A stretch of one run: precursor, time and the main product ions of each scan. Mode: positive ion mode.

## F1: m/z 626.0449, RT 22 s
strong (>30%): 623.0314 624.0312
medium (5-30%): 541.0104 559.0217 560.0239 622.0240
weak (<5%): 289.9452 292.9286 336.9439 393.9879 477.9907 478.9906 540.0065

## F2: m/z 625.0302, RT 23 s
strong (>30%): 622.0286 623.0321
medium (5-30%): 393.9709 540.0067 558.0149
weak (<5%): 455.9878 475.9931 477.9884 541.0092

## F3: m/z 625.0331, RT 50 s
strong (>30%): 622.0292 623.0308
medium (5-30%): 413.9740 475.9948 477.9891 540.0070 558.0182
weak (<5%): 455.9847 541.0077

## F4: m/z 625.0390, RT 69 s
strong (>30%): 622.0283 623.0311
medium (5-30%): 393.9709 477.9863 540.0041 541.0107 558.0192
weak (<5%): 455.9862 475.9932

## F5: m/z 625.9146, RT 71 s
strong (>30%): 623.0305 624.0347
medium (5-30%): 477.9901 540.0027 541.0124 542.0000 559.0192 622.0298
weak (<5%): 413.9766 415.9704 476.9946

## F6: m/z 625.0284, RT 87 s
strong (>30%): 622.0277 623.0307
medium (5-30%): 393.9680 475.9951 477.9899 540.0040 541.0093 558.0142

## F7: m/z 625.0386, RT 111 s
strong (>30%): 622.0284 623.0321
medium (5-30%): 475.9953 477.9870 540.0068 558.0184
weak (<5%): 393.9718 541.0078

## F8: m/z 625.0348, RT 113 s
strong (>30%): 622.0283 623.0308
medium (5-30%): 393.9699 475.9929 477.9872 540.0060 541.0070 558.0176
weak (<5%): 455.9878

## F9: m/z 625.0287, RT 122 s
strong (>30%): 622.0293 623.0339
medium (5-30%): 331.9558 393.9686 477.9921 540.0043 541.0087 558.0188
weak (<5%): 455.9841 475.9892

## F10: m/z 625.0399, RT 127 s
strong (>30%): 622.0273 623.0312
medium (5-30%): 393.9721 477.9873 540.0068 541.0115 558.0167

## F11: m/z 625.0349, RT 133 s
strong (>30%): 622.0270 623.0308
medium (5-30%): 477.9875 540.0050 558.0137
weak (<5%): 393.9720 455.9879 475.9922 541.0057

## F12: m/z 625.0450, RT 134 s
strong (>30%): 622.0289 623.0314
medium (5-30%): 475.9942 477.9887 540.0061 541.0092 558.0160
weak (<5%): 393.9726 413.9767 455.9875

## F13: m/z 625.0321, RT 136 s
strong (>30%): 622.0295 623.0310
medium (5-30%): 393.9668 475.9925 477.9879 540.0048 558.0137
weak (<5%): 541.0104

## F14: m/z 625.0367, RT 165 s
strong (>30%): 622.0283 623.0315
medium (5-30%): 455.9894 477.9893 540.0052 558.0174
weak (<5%): 393.9708 475.9935 541.0095

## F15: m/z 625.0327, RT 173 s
strong (>30%): 622.0290 623.0338
medium (5-30%): 393.9734 455.9903 475.9897 477.9884 540.0083 541.0097 558.0162

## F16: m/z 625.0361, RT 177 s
strong (>30%): 622.0287 623.0318
medium (5-30%): 393.9711 475.9944 477.9901 540.0051 558.0168
weak (<5%): 413.9719 541.0048

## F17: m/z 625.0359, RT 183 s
strong (>30%): 622.0305 623.0312
medium (5-30%): 393.9700 477.9922 540.0070 558.0147
weak (<5%): 415.9733 455.9894 475.9903 541.0078

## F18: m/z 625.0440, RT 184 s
strong (>30%): 622.0289 623.0315
medium (5-30%): 393.9672 455.9862 475.9912 477.9875 540.0060 541.0093 558.0159
weak (<5%): 413.9734

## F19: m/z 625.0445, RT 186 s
strong (>30%): 622.0292 623.0303
medium (5-30%): 393.9713 477.9876 540.0045 541.0073 558.0139
weak (<5%): 331.9544 415.9728 455.9866

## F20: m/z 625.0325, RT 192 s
strong (>30%): 622.0289 623.0317
medium (5-30%): 393.9668 477.9879 540.0071 541.0065 558.0153
weak (<5%): 331.9553 413.9710 415.9727 455.9856 475.9900

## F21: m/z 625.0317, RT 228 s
strong (>30%): 622.0291 623.0322
medium (5-30%): 455.9836 477.9919 540.0050 541.0150 558.0155
weak (<5%): 393.9692

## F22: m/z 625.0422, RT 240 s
strong (>30%): 622.0294 623.0315
medium (5-30%): 455.9916 477.9870 540.0049 541.0102 558.0177
weak (<5%): 393.9684 475.9923

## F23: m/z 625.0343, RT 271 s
strong (>30%): 622.0283 623.0302
medium (5-30%): 393.9727 475.9934 477.9892 540.0070 558.0137
weak (<5%): 541.0038

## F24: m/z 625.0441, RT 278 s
strong (>30%): 622.0284 623.0309
medium (5-30%): 393.9709 477.9868 540.0057 558.0164
weak (<5%): 413.9772

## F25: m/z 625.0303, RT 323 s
strong (>30%): 622.0286 623.0296
medium (5-30%): 393.9674 477.9904 540.0088 558.0190
weak (<5%): 455.9868 541.0132

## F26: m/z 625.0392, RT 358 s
strong (>30%): 622.0295 623.0303
medium (5-30%): 477.9854 540.0070 541.0073
weak (<5%): 558.0159

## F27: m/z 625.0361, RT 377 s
strong (>30%): 622.0287 623.0322
medium (5-30%): 393.9696 455.9832 475.9901 477.9905 540.0042 541.0036 558.0182
weak (<5%): 331.9508 413.9710 415.9726

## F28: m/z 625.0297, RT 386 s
strong (>30%): 622.0289 623.0309
medium (5-30%): 393.9707 455.9863 477.9892 540.0067 558.0135
weak (<5%): 475.9923

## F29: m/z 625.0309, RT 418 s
strong (>30%): 622.0294 623.0311
medium (5-30%): 393.9685 477.9893 540.0069 541.0077 558.0198
weak (<5%): 455.9888 475.9931

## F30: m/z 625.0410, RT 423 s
strong (>30%): 622.0283 623.0319
medium (5-30%): 393.9702 475.9945 477.9854 540.0034 541.0050
weak (<5%): 331.9524 558.0182

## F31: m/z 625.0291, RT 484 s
strong (>30%): 622.0284 623.0293
medium (5-30%): 393.9724 475.9984 477.9894 540.0049 541.0060 558.0192
weak (<5%): 331.9539

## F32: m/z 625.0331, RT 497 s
strong (>30%): 622.0287 623.0316
medium (5-30%): 393.9719 477.9861 540.0096 541.0055 558.0133
weak (<5%): 455.9830

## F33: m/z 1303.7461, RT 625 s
strong (>30%): 664.6284 665.6305
medium (5-30%): 91.0469 127.0347 144.0711 186.0759 204.0879 205.0915 298.2801 301.2582 317.1125 392.3431 435.1187 652.3838 664.5563 666.6470 667.7065 671.0371 804.1102 905.3304 925.7255 1093.0841

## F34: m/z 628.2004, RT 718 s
strong (>30%): 223.0622 285.0068 299.0612 355.0701 356.0757 357.0608
medium (5-30%): 149.0523 207.0261 224.0683 225.0462 261.9458 266.9980 281.0549 282.0504 286.0087 297.0811 341.0161 343.0209 359.0238 371.0985 372.1040 374.0848

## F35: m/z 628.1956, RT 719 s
strong (>30%): 223.0625 225.0402 299.0605 355.0712 356.0699 357.0657 429.0888
medium (5-30%): 149.0419 207.0360 224.0612 226.0467 266.9993 281.0494 285.0102 287.0072 297.0827 300.0547 341.0196 359.0274 360.0407 371.1024 430.1100

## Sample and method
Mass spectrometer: maXis Impact
Study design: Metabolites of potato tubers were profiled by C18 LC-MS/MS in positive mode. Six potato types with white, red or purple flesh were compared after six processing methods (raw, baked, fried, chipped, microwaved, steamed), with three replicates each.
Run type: blank
Method: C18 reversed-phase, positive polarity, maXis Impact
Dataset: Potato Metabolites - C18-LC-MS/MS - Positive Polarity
